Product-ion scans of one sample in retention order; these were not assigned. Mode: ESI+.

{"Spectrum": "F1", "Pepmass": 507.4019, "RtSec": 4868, "mz": [377.290, 407.349, 419.190, 447.358, 448.331, 449.315, 450.012, 461.432, 462.374, 471.495, 488.739, 489.447, 490.420, 498.974], "intensity": [4, 4, 7, 20, 6, 12, 22, 17, 100, 9, 9, 87, 11, 5]}

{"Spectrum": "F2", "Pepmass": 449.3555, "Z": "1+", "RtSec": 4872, "mz": [85.105, 86.104, 100.128, 141.062, 142.161, 143.070, 289.121, 290.120, 291.115, 307.114, 308.166, 309.139, 431.454, 433.089], "intensity": [23, 16, 16, 83, 55, 12, 41, 90, 100, 11, 24, 32, 75, 13]}

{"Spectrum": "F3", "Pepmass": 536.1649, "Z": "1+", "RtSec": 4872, "mz": [149.045, 167.055, 221.084, 223.063, 239.095, 281.051, 299.062, 326.965, 341.018, 344.977, 359.029, 415.037, 417.858, 476.871], "intensity": [52, 13, 12, 10, 6, 77, 100, 7, 9, 26, 16, 45, 11, 12]}

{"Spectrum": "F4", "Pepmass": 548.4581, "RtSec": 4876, "mz": [418.373, 448.248, 449.349, 461.358, 475.438, 488.410, 489.479, 490.246, 491.133, 512.415, 513.367, 529.668, 530.492, 531.513], "intensity": [12, 11, 34, 13, 17, 21, 11, 12, 17, 15, 14, 11, 100, 55]}

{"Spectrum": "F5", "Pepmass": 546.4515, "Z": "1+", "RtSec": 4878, "mz": [446.447, 447.319, 448.035, 486.515, 511.416, 527.659, 528.553, 529.448], "intensity": [2, 100, 3, 2, 4, 2, 17, 19]}

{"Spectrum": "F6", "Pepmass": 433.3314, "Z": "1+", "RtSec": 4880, "mz": [85.122, 99.135, 127.085, 141.060, 149.009, 211.055, 275.096, 289.172, 293.175, 307.181, 320.937, 322.926, 415.413, 416.318], "intensity": [32, 13, 67, 68, 21, 6, 100, 86, 29, 30, 56, 36, 25, 11]}

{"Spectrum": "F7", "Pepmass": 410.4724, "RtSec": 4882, "mz": [100.050, 216.963, 280.161, 350.277, 351.270, 352.310, 365.277, 366.278, 368.453, 369.115, 374.359, 375.396, 392.295, 393.344], "intensity": [11, 58, 8, 26, 10, 13, 9, 7, 9, 10, 13, 10, 100, 55]}

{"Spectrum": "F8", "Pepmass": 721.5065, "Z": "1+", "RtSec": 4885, "mz": [100.112, 102.849, 123.041, 184.073, 185.078, 252.086, 530.305, 580.885, 585.649, 670.136], "intensity": [11, 5, 7, 100, 10, 5, 6, 6, 6, 7]}

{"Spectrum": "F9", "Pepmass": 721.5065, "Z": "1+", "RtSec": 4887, "mz": [184.029, 445.383, 549.508, 573.605, 607.366, 623.664, 647.408, 659.809, 661.561, 664.687, 676.804, 685.666, 703.564, 704.653], "intensity": [21, 15, 11, 14, 14, 18, 32, 11, 65, 12, 18, 15, 100, 26]}

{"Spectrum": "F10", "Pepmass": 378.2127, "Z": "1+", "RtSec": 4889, "mz": [99.005, 113.050, 115.070, 123.146, 290.274, 318.322, 319.153, 320.187, 333.309, 336.354, 343.232, 359.366, 360.250, 361.266], "intensity": [12, 12, 14, 15, 11, 17, 11, 17, 10, 13, 15, 21, 100, 43]}

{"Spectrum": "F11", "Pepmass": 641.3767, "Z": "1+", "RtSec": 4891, "mz": [194.977, 283.255, 284.294, 311.312, 469.343, 509.293, 565.355, 581.483, 582.802, 583.501, 606.537, 622.580, 623.502, 624.500], "intensity": [32, 21, 12, 15, 10, 9, 13, 20, 14, 21, 11, 23, 100, 33]}

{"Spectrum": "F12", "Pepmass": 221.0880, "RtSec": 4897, "mz": [90.953, 102.953, 104.968, 116.968, 118.984, 133.000, 136.995, 160.927, 161.031, 179.041, 221.088], "intensity": [1, 1, 3, 2, 33, 2, 1, 2, 29, 8, 100]}

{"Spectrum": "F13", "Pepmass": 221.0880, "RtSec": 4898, "mz": [99.099, 119.062, 137.099, 151.008, 160.974, 163.083, 165.092, 175.055, 179.112, 189.066, 193.141, 203.049, 204.023, 206.205], "intensity": [9, 8, 12, 7, 35, 22, 19, 10, 28, 4, 11, 100, 16, 4]}

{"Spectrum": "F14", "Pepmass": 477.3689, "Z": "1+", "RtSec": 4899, "mz": [211.140, 255.120, 271.165, 329.237, 365.293, 389.224, 403.246, 417.342, 419.336, 421.330, 433.431, 435.416, 459.430, 460.318], "intensity": [6, 5, 4, 9, 4, 10, 10, 19, 15, 6, 6, 4, 100, 23]}

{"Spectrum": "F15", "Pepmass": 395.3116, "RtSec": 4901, "mz": [109.093, 123.096, 165.112, 179.054, 193.126, 233.255, 307.151, 335.230, 337.188, 349.291, 351.371, 359.370, 377.284, 378.249], "intensity": [9, 14, 11, 9, 13, 7, 8, 25, 10, 8, 6, 23, 100, 16]}

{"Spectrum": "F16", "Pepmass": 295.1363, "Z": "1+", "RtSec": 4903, "mz": [123.010, 137.095, 149.165, 177.218, 207.180, 220.975, 235.108, 237.029, 237.953, 249.269, 253.118, 259.196, 267.277, 277.197], "intensity": [10, 6, 14, 6, 6, 7, 9, 100, 6, 5, 12, 10, 6, 88]}

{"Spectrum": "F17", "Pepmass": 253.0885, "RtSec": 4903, "mz": [100.112, 108.927, 116.968, 123.081, 126.937, 132.963, 149.133, 150.974, 168.984, 195.037, 195.100, 211.031, 217.159, 235.167], "intensity": [5, 45, 4, 3, 10, 16, 3, 5, 100, 7, 3, 25, 3, 4]}

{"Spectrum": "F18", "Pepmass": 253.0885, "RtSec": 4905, "mz": [151.194, 153.136, 169.059, 175.086, 179.115, 193.019, 195.008, 197.192, 207.232, 211.039, 217.259, 225.224, 235.177, 236.151], "intensity": [2, 3, 8, 3, 5, 13, 19, 3, 7, 100, 11, 3, 62, 2]}

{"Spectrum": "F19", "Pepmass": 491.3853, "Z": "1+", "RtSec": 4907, "mz": [392.392, 403.367, 417.391, 431.434, 432.299, 433.441, 435.274, 445.327, 450.142, 455.309, 472.728, 473.427, 474.309, 482.938], "intensity": [10, 18, 7, 32, 7, 13, 28, 14, 13, 17, 8, 100, 19, 16]}

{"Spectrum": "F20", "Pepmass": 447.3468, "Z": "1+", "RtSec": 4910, "mz": [85.069, 99.093, 141.067, 148.964, 289.086, 307.165], "intensity": [17, 14, 72, 5, 100, 33]}

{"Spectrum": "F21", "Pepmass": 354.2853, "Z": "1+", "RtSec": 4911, "mz": [103.049, 175.012, 336.354, 337.211], "intensity": [100, 73, 8, 31]}

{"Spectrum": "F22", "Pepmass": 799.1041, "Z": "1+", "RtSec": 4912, "mz": [184.079, 429.058, 525.558, 605.077, 627.514, 657.697, 725.609, 738.728, 739.665, 740.759, 741.670, 755.347, 780.814, 781.843], "intensity": [20, 16, 14, 18, 14, 16, 14, 35, 100, 30, 19, 24, 78, 82]}

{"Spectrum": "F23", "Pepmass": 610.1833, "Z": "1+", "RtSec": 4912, "mz": [149.045, 167.055, 221.084, 225.042, 239.095, 266.999, 281.051, 283.263, 285.010, 299.062, 344.977, 355.070, 400.985, 418.995], "intensity": [50, 11, 52, 8, 25, 15, 31, 20, 100, 43, 14, 74, 28, 16]}

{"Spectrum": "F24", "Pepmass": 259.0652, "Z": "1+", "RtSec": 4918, "mz": [132.023, 156.986, 185.159, 187.111, 198.173, 199.142, 201.253, 203.020, 213.106, 215.111, 217.072, 231.147, 241.169, 242.165], "intensity": [8, 30, 14, 14, 8, 36, 16, 10, 9, 12, 60, 13, 100, 47]}

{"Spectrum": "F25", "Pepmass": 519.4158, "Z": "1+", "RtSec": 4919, "mz": [195.171, 255.166, 313.184, 420.417, 431.434, 445.234, 459.376, 461.405, 477.531, 483.538, 500.736, 501.430, 502.446, 503.299], "intensity": [10, 8, 12, 13, 8, 19, 28, 25, 11, 10, 12, 100, 30, 10]}

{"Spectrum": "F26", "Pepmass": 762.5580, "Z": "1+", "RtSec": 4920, "mz": [100.112, 184.073, 185.077, 495.265, 551.328, 607.392, 663.452], "intensity": [100, 68, 3, 7, 14, 11, 3]}

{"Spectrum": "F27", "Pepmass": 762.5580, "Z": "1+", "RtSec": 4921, "mz": [183.982, 607.513, 663.466, 664.453, 744.812, 745.754], "intensity": [14, 9, 100, 3, 6, 3]}

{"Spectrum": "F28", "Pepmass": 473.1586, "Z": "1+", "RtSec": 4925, "mz": [100.112, 103.075, 116.968, 123.042, 181.084, 195.036, 209.077, 237.083, 255.121, 281.138, 325.163, 341.155, 361.157, 417.218], "intensity": [3, 13, 18, 3, 4, 100, 4, 35, 3, 4, 3, 3, 8, 13]}

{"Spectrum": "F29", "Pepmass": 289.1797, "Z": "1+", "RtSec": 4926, "mz": [106.086, 107.090, 116.909, 125.000, 144.940, 162.974, 172.972, 174.915, 179.071, 190.982, 227.199, 228.204, 229.034, 271.206], "intensity": [56, 13, 18, 5, 15, 7, 100, 85, 6, 5, 7, 23, 19, 11]}

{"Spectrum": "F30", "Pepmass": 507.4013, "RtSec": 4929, "mz": [307.175, 335.345, 349.232, 389.294, 405.343, 419.235, 433.279, 447.266, 449.735, 461.355, 462.361, 471.473, 489.422, 490.329], "intensity": [5, 5, 4, 4, 4, 7, 5, 31, 26, 18, 96, 14, 100, 14]}

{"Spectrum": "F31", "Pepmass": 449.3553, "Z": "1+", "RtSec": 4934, "mz": [99.120, 141.083, 142.143, 143.177, 289.200, 290.212, 291.164, 308.273, 309.282, 389.265, 391.379, 431.378, 432.288, 433.121], "intensity": [22, 81, 75, 14, 49, 100, 94, 33, 39, 25, 17, 78, 16, 13]}

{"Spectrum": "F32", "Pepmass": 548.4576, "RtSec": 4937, "mz": [305.153, 306.212, 418.380, 448.382, 449.354, 475.379, 488.305, 490.326, 492.415, 512.563, 513.414, 530.532, 531.506, 540.154], "intensity": [16, 20, 15, 21, 48, 33, 42, 46, 12, 17, 20, 100, 82, 13]}

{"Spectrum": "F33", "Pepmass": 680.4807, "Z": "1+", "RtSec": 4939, "mz": [487.057, 559.631, 606.479, 620.489, 622.504, 623.426, 624.363, 627.081, 633.552, 635.712, 644.937, 645.635, 662.454, 663.548], "intensity": [5, 4, 4, 10, 13, 5, 22, 10, 4, 8, 6, 7, 100, 29]}

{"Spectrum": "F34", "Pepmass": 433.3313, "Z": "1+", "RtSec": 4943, "mz": [85.085, 99.109, 127.066, 141.064, 148.939, 210.946, 275.082, 289.075, 293.138, 307.171, 320.915, 322.891, 415.357, 416.308], "intensity": [32, 16, 54, 64, 18, 9, 100, 100, 28, 20, 46, 48, 18, 7]}

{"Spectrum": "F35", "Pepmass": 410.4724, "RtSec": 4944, "mz": [100.119, 216.922, 280.200, 311.055, 336.203, 350.226, 351.146, 352.251, 364.372, 368.269, 369.119, 375.344, 392.262, 393.269], "intensity": [9, 79, 7, 10, 5, 25, 12, 14, 7, 6, 7, 6, 100, 46]}

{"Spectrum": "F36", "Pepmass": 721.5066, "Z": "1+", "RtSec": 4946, "mz": [100.112, 178.785, 184.073, 185.078, 656.565], "intensity": [15, 5, 100, 17, 6]}

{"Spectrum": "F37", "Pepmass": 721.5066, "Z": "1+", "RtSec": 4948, "mz": [184.014, 311.240, 485.210, 533.422, 589.374, 591.536, 603.501, 633.519, 647.350, 661.645, 686.587, 702.688, 703.672, 704.661], "intensity": [15, 12, 17, 15, 14, 16, 11, 20, 27, 85, 11, 17, 100, 23]}

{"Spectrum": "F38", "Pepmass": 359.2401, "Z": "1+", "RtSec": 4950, "mz": [123.067, 137.168, 211.161, 247.233, 271.142, 285.127, 299.160, 300.177, 301.177, 314.152, 317.074, 323.230, 341.341, 342.275], "intensity": [20, 18, 15, 15, 33, 17, 50, 14, 15, 16, 16, 18, 100, 64]}

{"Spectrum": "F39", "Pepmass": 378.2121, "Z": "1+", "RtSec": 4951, "mz": [99.122, 111.041, 113.041, 115.062, 123.079, 248.106, 318.183, 319.165, 320.243, 332.990, 343.185, 359.278, 360.211, 361.172], "intensity": [20, 10, 10, 9, 15, 13, 21, 13, 19, 14, 17, 18, 100, 61]}

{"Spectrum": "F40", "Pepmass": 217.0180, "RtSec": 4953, "mz": [111.128, 129.098, 147.174, 155.080, 157.143, 158.016, 159.105, 173.147, 175.207, 175.966, 185.070, 189.181, 199.132, 200.085], "intensity": [17, 10, 21, 40, 100, 35, 18, 83, 29, 73, 13, 22, 78, 12]}

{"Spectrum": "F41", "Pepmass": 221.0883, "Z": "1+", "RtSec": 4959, "mz": [90.953, 102.953, 104.968, 116.968, 118.984, 133.000, 136.994, 160.927, 161.031, 179.041, 221.088], "intensity": [1, 2, 7, 4, 58, 4, 1, 2, 42, 13, 100]}

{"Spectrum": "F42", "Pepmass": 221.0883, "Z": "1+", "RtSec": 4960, "mz": [109.108, 121.122, 123.155, 133.107, 137.097, 161.041, 162.059, 163.115, 165.135, 175.108, 177.163, 179.131, 193.127, 203.126], "intensity": [9, 9, 15, 8, 7, 66, 12, 36, 24, 21, 23, 15, 26, 100]}

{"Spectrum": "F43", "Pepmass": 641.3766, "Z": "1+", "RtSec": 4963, "mz": [194.946, 283.244, 284.305, 353.305, 409.355, 511.391, 565.518, 567.322, 581.345, 583.400, 599.343, 622.638, 623.535, 624.499], "intensity": [30, 25, 15, 11, 11, 20, 14, 20, 28, 23, 14, 32, 100, 40]}

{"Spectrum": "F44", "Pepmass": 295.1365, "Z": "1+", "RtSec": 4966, "mz": [123.051, 149.101, 159.173, 177.126, 179.158, 207.183, 235.232, 237.080, 238.026, 249.241, 253.168, 259.318, 277.203, 278.076], "intensity": [9, 8, 5, 5, 5, 7, 16, 100, 8, 12, 9, 9, 95, 13]}

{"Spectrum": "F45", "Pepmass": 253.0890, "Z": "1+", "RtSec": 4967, "mz": [109.046, 123.138, 125.113, 169.050, 179.086, 193.011, 195.003, 197.218, 207.119, 210.919, 211.780, 217.197, 235.123, 236.003], "intensity": [3, 6, 4, 11, 5, 16, 27, 3, 6, 100, 3, 11, 70, 4]}

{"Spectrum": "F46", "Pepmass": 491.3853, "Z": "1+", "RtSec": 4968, "mz": [361.163, 389.473, 392.359, 403.266, 417.330, 431.378, 433.467, 435.327, 445.386, 446.360, 455.366, 473.381, 474.425, 483.080], "intensity": [6, 9, 10, 17, 10, 33, 12, 11, 6, 6, 13, 100, 16, 9]}

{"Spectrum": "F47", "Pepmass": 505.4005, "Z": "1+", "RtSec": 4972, "mz": [235.223, 343.139, 405.437, 417.337, 445.515, 446.777, 447.464, 459.672, 460.453, 469.493, 470.365, 487.436, 488.584, 496.774], "intensity": [9, 13, 10, 11, 29, 28, 13, 10, 10, 13, 10, 100, 20, 13]}

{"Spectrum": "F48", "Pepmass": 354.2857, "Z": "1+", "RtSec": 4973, "mz": [103.059, 175.098, 337.247], "intensity": [100, 70, 31]}

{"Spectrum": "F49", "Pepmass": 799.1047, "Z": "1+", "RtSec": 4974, "mz": [184.065, 429.157, 605.022, 617.236, 710.670, 725.614, 738.633, 739.709, 740.690, 741.551, 755.677, 780.772, 781.853, 782.751], "intensity": [17, 18, 13, 15, 14, 19, 27, 77, 38, 18, 22, 64, 100, 15]}

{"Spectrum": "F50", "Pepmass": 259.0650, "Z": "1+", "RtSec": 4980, "mz": [115.119, 156.913, 188.201, 199.172, 203.242, 211.131, 213.223, 214.160, 216.122, 217.067, 223.184, 231.280, 241.133, 242.168], "intensity": [11, 45, 11, 66, 14, 9, 8, 8, 11, 100, 11, 21, 98, 89]}

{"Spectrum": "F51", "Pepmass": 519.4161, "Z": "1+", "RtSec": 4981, "mz": [255.099, 327.229, 420.310, 431.385, 445.276, 457.385, 459.327, 461.349, 473.388, 483.317, 500.747, 501.444, 502.341, 519.414], "intensity": [9, 10, 12, 11, 20, 10, 28, 25, 11, 17, 17, 100, 24, 78]}

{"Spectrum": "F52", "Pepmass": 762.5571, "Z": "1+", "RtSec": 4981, "mz": [100.112, 184.073, 185.077, 495.266, 551.328, 607.392, 663.454], "intensity": [100, 68, 2, 9, 15, 10, 3]}

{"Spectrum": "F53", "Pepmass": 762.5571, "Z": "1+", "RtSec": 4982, "mz": [184.000, 607.500, 663.438, 664.193, 744.742, 745.679], "intensity": [13, 8, 100, 4, 7, 5]}

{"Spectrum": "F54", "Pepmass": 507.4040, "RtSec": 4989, "mz": [335.286, 377.225, 419.252, 445.384, 447.339, 448.345, 449.244, 450.043, 461.444, 462.387, 471.472, 488.694, 489.462, 490.479], "intensity": [6, 5, 5, 7, 21, 11, 12, 17, 23, 100, 6, 5, 87, 15]}

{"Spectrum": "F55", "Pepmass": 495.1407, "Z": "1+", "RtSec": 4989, "mz": [95.086, 100.112, 123.117, 156.961, 217.018, 259.065, 327.078, 383.141, 439.203], "intensity": [2, 3, 2, 2, 4, 100, 43, 70, 47]}

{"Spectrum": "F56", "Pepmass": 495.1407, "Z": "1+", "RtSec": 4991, "mz": [259.042, 259.965, 435.286, 439.209, 450.468, 476.557, 477.388], "intensity": [100, 3, 4, 37, 2, 5, 13]}

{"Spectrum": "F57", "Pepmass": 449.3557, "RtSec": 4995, "mz": [99.102, 141.058, 142.094, 143.122, 289.067, 290.147, 291.133, 308.182, 309.178, 389.223, 391.308, 431.363, 432.295, 433.150], "intensity": [19, 81, 67, 14, 29, 97, 100, 29, 34, 27, 14, 72, 13, 13]}

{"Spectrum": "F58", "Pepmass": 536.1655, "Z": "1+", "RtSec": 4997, "mz": [100.112, 149.045, 167.055, 221.085, 223.064, 281.052, 299.062, 326.966, 341.018, 344.977, 359.029, 415.037, 417.858, 476.871], "intensity": [5, 56, 13, 13, 10, 76, 100, 5, 10, 23, 15, 46, 17, 16]}

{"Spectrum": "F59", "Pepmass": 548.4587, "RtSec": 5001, "mz": [305.263, 306.229, 417.368, 418.244, 448.444, 449.387, 474.442, 475.490, 488.362, 490.343, 512.299, 530.505, 531.483, 539.784], "intensity": [20, 12, 18, 21, 22, 45, 18, 25, 29, 33, 17, 100, 46, 18]}

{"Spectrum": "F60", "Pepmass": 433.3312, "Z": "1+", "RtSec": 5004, "mz": [98.984, 149.023, 208.953, 210.950], "intensity": [100, 41, 13, 17]}

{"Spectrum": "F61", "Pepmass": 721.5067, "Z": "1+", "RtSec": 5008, "mz": [123.042, 142.157, 181.083, 184.073, 185.077, 241.175, 250.940, 293.279, 323.839, 363.804], "intensity": [8, 6, 6, 100, 8, 5, 7, 5, 5, 6]}

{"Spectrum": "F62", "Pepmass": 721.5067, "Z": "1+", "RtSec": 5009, "mz": [533.292, 547.481, 591.419, 619.634, 633.593, 645.548, 647.672, 659.684, 661.469, 663.396, 685.695, 702.944, 703.625, 704.544], "intensity": [14, 22, 15, 16, 13, 15, 16, 14, 44, 30, 17, 15, 100, 32]}

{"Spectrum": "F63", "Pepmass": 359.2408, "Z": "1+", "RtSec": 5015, "mz": [122.987, 139.107, 197.149, 211.046, 237.051, 271.087, 299.195, 301.150, 313.199, 315.141, 316.925, 341.249, 342.192, 342.933], "intensity": [19, 8, 11, 8, 8, 23, 29, 11, 10, 10, 27, 100, 38, 9]}

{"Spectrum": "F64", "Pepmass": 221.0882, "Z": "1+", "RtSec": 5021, "mz": [90.953, 102.953, 104.968, 116.968, 118.984, 132.999, 136.995, 160.927, 161.031, 179.041, 221.088], "intensity": [1, 3, 7, 4, 60, 3, 1, 2, 42, 13, 100]}

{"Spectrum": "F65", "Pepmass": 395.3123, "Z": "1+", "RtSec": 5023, "mz": [109.109, 123.099, 139.186, 151.170, 165.128, 235.235, 251.222, 307.240, 335.213, 337.228, 349.270, 359.397, 377.332, 378.374], "intensity": [7, 10, 6, 12, 11, 6, 6, 8, 37, 12, 7, 19, 100, 20]}

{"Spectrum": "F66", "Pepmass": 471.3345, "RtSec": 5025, "mz": [270.212, 271.296, 325.356, 330.225, 331.322, 339.273, 383.340, 397.252, 411.300, 413.350, 425.423, 435.395, 453.426, 454.397], "intensity": [47, 49, 17, 19, 25, 20, 22, 26, 68, 21, 18, 17, 100, 37]}

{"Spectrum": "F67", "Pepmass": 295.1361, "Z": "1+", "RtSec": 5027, "mz": [122.999, 137.026, 149.130, 179.080, 195.037, 207.031, 235.020, 237.043, 249.227, 253.090, 259.184, 267.276, 277.132, 278.121], "intensity": [7, 5, 11, 5, 4, 10, 18, 100, 6, 11, 14, 8, 94, 7]}

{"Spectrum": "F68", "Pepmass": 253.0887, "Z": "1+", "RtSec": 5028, "mz": [95.086, 100.112, 108.927, 109.101, 116.968, 126.937, 132.963, 149.132, 150.973, 168.984, 179.068, 195.036, 195.101, 211.031], "intensity": [3, 7, 65, 4, 6, 13, 19, 4, 5, 100, 4, 6, 5, 18]}

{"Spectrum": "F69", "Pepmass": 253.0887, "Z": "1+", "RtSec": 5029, "mz": [111.067, 123.055, 153.106, 168.909, 177.116, 178.949, 193.048, 194.986, 207.225, 209.760, 210.987, 217.135, 235.089, 235.895], "intensity": [3, 3, 3, 11, 3, 3, 14, 21, 6, 3, 100, 12, 46, 3]}

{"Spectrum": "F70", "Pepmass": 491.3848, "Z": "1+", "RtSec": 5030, "mz": [361.256, 392.237, 403.208, 417.297, 431.342, 433.316, 435.023, 445.339, 447.317, 455.326, 472.690, 473.384, 474.356, 483.006], "intensity": [7, 13, 10, 7, 38, 9, 18, 9, 9, 10, 11, 100, 9, 8]}

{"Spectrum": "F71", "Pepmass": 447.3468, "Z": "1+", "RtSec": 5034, "mz": [85.098, 99.070, 141.053, 148.977, 289.084, 307.225, 431.181], "intensity": [17, 14, 64, 5, 100, 32, 2]}

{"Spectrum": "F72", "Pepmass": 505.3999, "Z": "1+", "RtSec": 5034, "mz": [281.179, 311.210, 417.314, 431.314, 445.431, 447.248, 448.101, 449.383, 459.515, 469.386, 487.345, 488.423, 496.709, 497.425], "intensity": [13, 8, 15, 11, 43, 27, 7, 8, 16, 15, 100, 24, 19, 14]}

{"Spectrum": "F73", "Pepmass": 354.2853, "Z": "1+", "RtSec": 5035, "mz": [103.072, 175.064, 337.262], "intensity": [100, 71, 30]}

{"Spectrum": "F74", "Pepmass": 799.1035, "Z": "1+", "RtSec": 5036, "mz": [184.078, 429.203, 524.779, 553.527, 657.671, 711.756, 723.679, 738.584, 739.692, 740.800, 755.684, 763.764, 780.845, 781.728], "intensity": [25, 15, 15, 15, 16, 32, 17, 26, 95, 49, 28, 18, 87, 100]}

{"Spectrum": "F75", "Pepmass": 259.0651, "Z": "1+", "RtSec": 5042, "mz": [157.072, 185.129, 189.217, 199.237, 201.050, 203.151, 213.195, 215.209, 216.158, 217.091, 223.113, 231.199, 241.090, 242.162], "intensity": [18, 22, 12, 19, 18, 18, 29, 10, 8, 82, 13, 10, 100, 40]}

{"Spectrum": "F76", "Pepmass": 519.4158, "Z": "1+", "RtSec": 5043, "mz": [313.089, 387.228, 419.294, 431.377, 445.272, 459.314, 461.342, 473.511, 475.484, 483.390, 500.461, 501.389, 502.326, 503.147], "intensity": [9, 13, 10, 15, 18, 27, 23, 11, 10, 10, 14, 100, 24, 17]}

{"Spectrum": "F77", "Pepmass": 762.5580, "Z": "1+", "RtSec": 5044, "mz": [100.112, 184.073, 185.077, 495.266, 551.329, 607.391, 663.458], "intensity": [100, 65, 2, 8, 14, 11, 2]}

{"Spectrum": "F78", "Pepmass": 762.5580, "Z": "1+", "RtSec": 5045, "mz": [183.983, 607.344, 663.458, 704.606, 744.708, 745.781], "intensity": [15, 10, 100, 2, 8, 3]}

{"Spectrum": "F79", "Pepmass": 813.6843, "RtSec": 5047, "mz": [184.012, 627.528, 628.484, 631.090, 673.544, 725.716, 728.607, 739.620, 753.702, 754.737, 755.747, 795.105, 795.782, 796.657], "intensity": [100, 4, 14, 3, 5, 6, 3, 4, 9, 7, 8, 7, 44, 3]}

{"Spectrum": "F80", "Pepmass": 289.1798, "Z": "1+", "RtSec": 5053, "mz": [106.132, 121.122, 165.148, 215.188, 219.261, 228.198, 229.037, 230.099, 231.117, 243.230, 253.201, 261.264, 271.226, 272.243], "intensity": [51, 6, 7, 6, 6, 8, 50, 11, 21, 12, 9, 7, 100, 34]}

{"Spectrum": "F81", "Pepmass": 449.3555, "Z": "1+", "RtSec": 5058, "mz": [99.086, 100.078, 141.046, 142.060, 143.067, 289.100, 290.130, 291.129, 308.146, 309.159, 389.212, 431.331, 433.091, 449.351], "intensity": [24, 15, 93, 67, 18, 46, 96, 100, 26, 37, 26, 67, 14, 52]}

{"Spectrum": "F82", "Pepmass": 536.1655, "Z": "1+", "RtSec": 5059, "mz": [149.045, 167.055, 221.084, 223.064, 239.095, 281.051, 299.062, 326.966, 341.018, 344.977, 359.029, 415.037, 417.858, 476.871], "intensity": [59, 13, 12, 10, 6, 75, 100, 6, 10, 21, 15, 44, 17, 15]}

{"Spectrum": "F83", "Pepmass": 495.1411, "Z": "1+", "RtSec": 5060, "mz": [95.086, 100.112, 217.018, 259.065, 327.079, 383.141, 439.204], "intensity": [2, 3, 5, 100, 22, 53, 42]}

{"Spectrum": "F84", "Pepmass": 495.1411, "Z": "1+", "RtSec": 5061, "mz": [258.973, 435.219, 437.268, 439.193, 450.361, 459.304, 476.342, 477.323], "intensity": [100, 6, 3, 28, 3, 2, 4, 10]}

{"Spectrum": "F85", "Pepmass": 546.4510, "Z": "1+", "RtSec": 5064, "mz": [447.299, 483.389, 485.154, 486.435, 487.186, 488.187, 510.421, 527.951, 528.670, 529.419], "intensity": [100, 2, 2, 4, 2, 3, 3, 5, 16, 22]}

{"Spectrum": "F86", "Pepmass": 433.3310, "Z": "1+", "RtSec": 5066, "mz": [98.984, 109.101, 149.023, 208.953, 210.950, 212.945], "intensity": [100, 2, 38, 10, 18, 2]}

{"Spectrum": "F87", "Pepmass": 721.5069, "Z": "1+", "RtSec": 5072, "mz": [184.075, 575.522, 591.407, 621.614, 623.666, 633.530, 647.490, 661.531, 663.503, 676.836, 685.505, 702.812, 703.644, 704.637], "intensity": [15, 15, 25, 15, 17, 24, 31, 69, 21, 13, 13, 22, 100, 21]}

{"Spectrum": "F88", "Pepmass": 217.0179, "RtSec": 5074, "mz": [115.026, 121.135, 129.055, 155.077, 157.107, 158.030, 159.170, 173.204, 175.130, 175.947, 185.111, 189.138, 199.088, 200.134], "intensity": [10, 11, 9, 38, 95, 34, 14, 54, 22, 55, 18, 16, 100, 14]}

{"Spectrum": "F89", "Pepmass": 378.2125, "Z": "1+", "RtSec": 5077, "mz": [97.040, 99.028, 123.128, 289.219, 318.211, 319.024, 320.282, 336.155, 342.296, 343.122, 359.261, 360.243, 361.204, 362.040], "intensity": [14, 25, 17, 13, 27, 20, 16, 13, 17, 21, 18, 100, 73, 13]}

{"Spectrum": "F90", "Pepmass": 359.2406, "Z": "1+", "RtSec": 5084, "mz": [123.154, 137.106, 197.145, 271.214, 285.195, 299.114, 301.163, 314.288, 315.201, 317.120, 324.291, 341.236, 342.192, 343.047], "intensity": [9, 9, 13, 10, 12, 39, 28, 12, 9, 20, 9, 100, 51, 9]}

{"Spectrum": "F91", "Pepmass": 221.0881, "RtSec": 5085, "mz": [90.953, 102.953, 104.968, 116.968, 118.984, 132.999, 136.994, 160.927, 161.031, 179.041, 221.088], "intensity": [2, 3, 8, 6, 75, 5, 2, 2, 50, 16, 100]}

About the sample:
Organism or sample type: Mus musculus
Acquired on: LTQ Orbitrap Velos Pro
Preparation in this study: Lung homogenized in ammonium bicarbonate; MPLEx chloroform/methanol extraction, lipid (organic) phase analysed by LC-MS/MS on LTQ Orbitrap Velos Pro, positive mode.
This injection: material: lung; treatment: mock inoculation (PBS); method: lipidomics LC-MS/MS positive mode, LTQ Orbitrap Velos Pro; time: 7 days
Dataset: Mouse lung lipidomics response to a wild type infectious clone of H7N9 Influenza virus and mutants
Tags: omics, lipidomics, H7N9
